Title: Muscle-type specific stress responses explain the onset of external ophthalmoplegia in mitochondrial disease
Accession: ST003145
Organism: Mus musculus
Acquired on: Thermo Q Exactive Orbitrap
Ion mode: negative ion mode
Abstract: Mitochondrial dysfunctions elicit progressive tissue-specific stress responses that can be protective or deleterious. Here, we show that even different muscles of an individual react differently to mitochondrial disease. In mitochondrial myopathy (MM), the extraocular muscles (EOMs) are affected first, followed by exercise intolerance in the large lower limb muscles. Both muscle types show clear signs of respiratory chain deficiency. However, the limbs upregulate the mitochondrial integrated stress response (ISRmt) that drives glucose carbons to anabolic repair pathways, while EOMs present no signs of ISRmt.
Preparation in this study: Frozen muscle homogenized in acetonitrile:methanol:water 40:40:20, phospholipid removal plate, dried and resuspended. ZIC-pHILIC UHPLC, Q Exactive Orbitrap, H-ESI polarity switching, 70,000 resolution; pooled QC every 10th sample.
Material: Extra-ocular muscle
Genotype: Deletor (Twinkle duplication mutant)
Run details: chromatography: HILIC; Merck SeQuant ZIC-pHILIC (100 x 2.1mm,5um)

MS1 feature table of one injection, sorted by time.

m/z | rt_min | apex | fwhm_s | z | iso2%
392.073 | 9.18 | 1.3e5 | 13 | - | -
117.020 | 9.20 | 1.9e5 | 27 | - | -
207.043 | 9.20 | 1.9e5 | 8 | - | -
61.006 | 9.24 | 4.2e6 | 5 | - | -
168.078 | 9.28 | 4.5e5 | 9 | - | -
253.093 | 9.28 | 3.5e5 | 18 | - | -
586.096 | 9.30 | 4.8e5 | 11 | - | -
90.972 | 9.35 | 2.5e5 | 61 | - | -
103.041 | 9.35 | 1.5e5 | 8 | - | -
73.030 | 9.37 | 2.0e5 | 6 | - | -
151.061 | 9.39 | 7.8e5 | 15 | - | -
96.970 | 9.43 | 3.9e6 | 7 | - | -
203.093 | 9.43 | 2.3e5 | 14 | - | -
136.033 | 9.43 | 2.2e5 | 8 | - | -
61.005 | 9.45 | 5.4e6 | 6 | - | -
114.056 | 9.45 | 3.7e6 | 13 | 1 | -
187.038 | 9.47 | 8.3e5 | 13 | - | -
283.068 | 9.49 | 4.0e5 | 12 | - | -
208.986 | 9.53 | 2.7e5 | 42 | - | -
189.035 | 9.53 | 2.7e5 | 12 | - | -
261.030 | 9.53 | 1.8e5 | 12 | - | -
89.024 | 9.55 | 2.5e5 | 12 | - | -
187.109 | 9.55 | 2.3e5 | 13 | - | -
181.029 | 9.57 | 1.6e6 | 15 | - | -
282.084 | 9.57 | 1.6e6 | 13 | 1 | -
226.996 | 9.57 | 1.3e6 | 38 | - | -
60.988 | 9.57 | 1.3e6 | 7 | - | -
287.052 | 9.57 | 7.8e5 | 12 | - | -
217.108 | 9.57 | 4.0e5 | 14 | - | -
300.040 | 9.57 | 2.9e5 | 12 | - | -
60.980 | 9.59 | 5.3e6 | 9 | - | -
318.061 | 9.59 | 4.7e5 | 15 | - | -
190.036 | 9.59 | 1.3e5 | 12 | - | -
86.038 | 9.61 | 2.6e5 | 9 | - | -
103.015 | 9.61 | 2.4e5 | 28 | - | -
161.057 | 9.61 | 2.0e5 | 12 | - | -
320.058 | 9.61 | 1.8e5 | 8 | - | -
173.082 | 9.63 | 1.4e6 | 10 | - | -
181.070 | 9.63 | 7.0e5 | 14 | - | -
134.895 | 9.63 | 4.2e5 | 9 | - | -
163.025 | 9.63 | 3.2e5 | 15 | - | -
132.868 | 9.63 | 3.1e5 | 40 | - | -
226.012 | 9.65 | 3.0e5 | 30 | - | -
163.061 | 9.65 | 2.3e5 | 14 | - | -
335.099 | 9.65 | 2.0e5 | 13 | - | -
98.967 | 9.67 | 4.3e6 | 14 | - | -
165.040 | 9.67 | 9.2e5 | 10 | - | -
228.993 | 9.67 | 4.7e5 | 42 | - | -
256.059 | 9.67 | 1.6e5 | 17 | - | -
159.077 | 9.68 | 1.1e5 | 7 | - | -
359.048 | 9.70 | 6.0e5 | 12 | - | -
60.980 | 9.72 | 4.6e6 | 8 | - | -
164.039 | 9.72 | 6.8e5 | 10 | - | -
197.022 | 9.72 | 6.7e5 | 12 | - | -
211.001 | 9.72 | 5.5e5 | 10 | - | -
149.046 | 9.72 | 3.2e5 | 14 | - | -
377.059 | 9.72 | 3.0e5 | 12 | - | -
257.043 | 9.72 | 2.2e5 | 10 | - | -
98.974 | 9.72 | 1.6e5 | 19 | - | -
62.997 | 9.74 | 4.8e6 | 14 | - | -
303.058 | 9.74 | 6.6e5 | 9 | - | -
413.072 | 9.74 | 3.5e5 | 8 | - | -
250.982 | 9.74 | 2.9e5 | 7 | - | -
335.050 | 9.76 | 1.8e6 | 10 | - | -
305.045 | 9.76 | 3.0e5 | 17 | - | -
174.041 | 9.76 | 2.3e5 | 17 | - | -
61.005 | 9.78 | 4.6e6 | 12 | - | -
168.018 | 9.78 | 4.0e5 | 13 | - | -
245.043 | 9.80 | 4.0e6 | 14 | - | -
75.009 | 9.80 | 4.8e5 | 27 | - | -
202.998 | 9.82 | 2.9e5 | 13 | - | -
206.031 | 9.82 | 2.4e5 | 17 | - | -
297.244 | 9.82 | 2.3e5 | 21 | - | -
319.241 | 9.82 | 2.2e5 | 10 | - | -
83.014 | 9.82 | 1.7e5 | 15 | - | -
136.070 | 9.82 | 1.1e5 | 8 | - | -
160.842 | 9.84 | 5.0e6 | 3 | - | -
101.025 | 9.84 | 2.3e6 | 14 | - | -
232.051 | 9.84 | 3.1e5 | 12 | - | -
73.030 | 9.84 | 2.4e5 | 28 | - | -
213.079 | 9.84 | 1.8e5 | 15 | - | -
57.034 | 9.84 | 1.6e5 | 19 | - | -
96.945 | 9.84 | 1.3e5 | 10 | - | -
203.092 | 9.86 | 5.9e5 | 10 | - | -
246.057 | 9.86 | 3.6e5 | 24 | - | -
246.047 | 9.86 | 3.3e5 | 13 | - | -
160.098 | 9.86 | 3.0e5 | 10 | - | -
260.114 | 9.86 | 2.3e5 | 15 | - | -
234.048 | 9.86 | 2.2e5 | 9 | - | -
357.180 | 9.86 | 1.8e5 | 9 | - | -
91.649 | 9.86 | 1.2e5 | 13 | - | -
146.082 | 9.88 | 3.4e6 | 10 | 1 | -
222.098 | 9.88 | 3.4e6 | 13 | 1 | -
201.077 | 9.88 | 7.6e5 | 10 | - | -
220.119 | 9.88 | 1.5e5 | 8 | - | -
119.035 | 9.90 | 4.1e5 | 20 | - | -
70.946 | 9.90 | 3.4e5 | 9 | - | -
393.157 | 9.90 | 2.2e5 | 6 | - | -
165.040 | 9.92 | 1.9e6 | 15 | 1 | -
191.067 | 9.92 | 5.8e5 | 7 | - | -
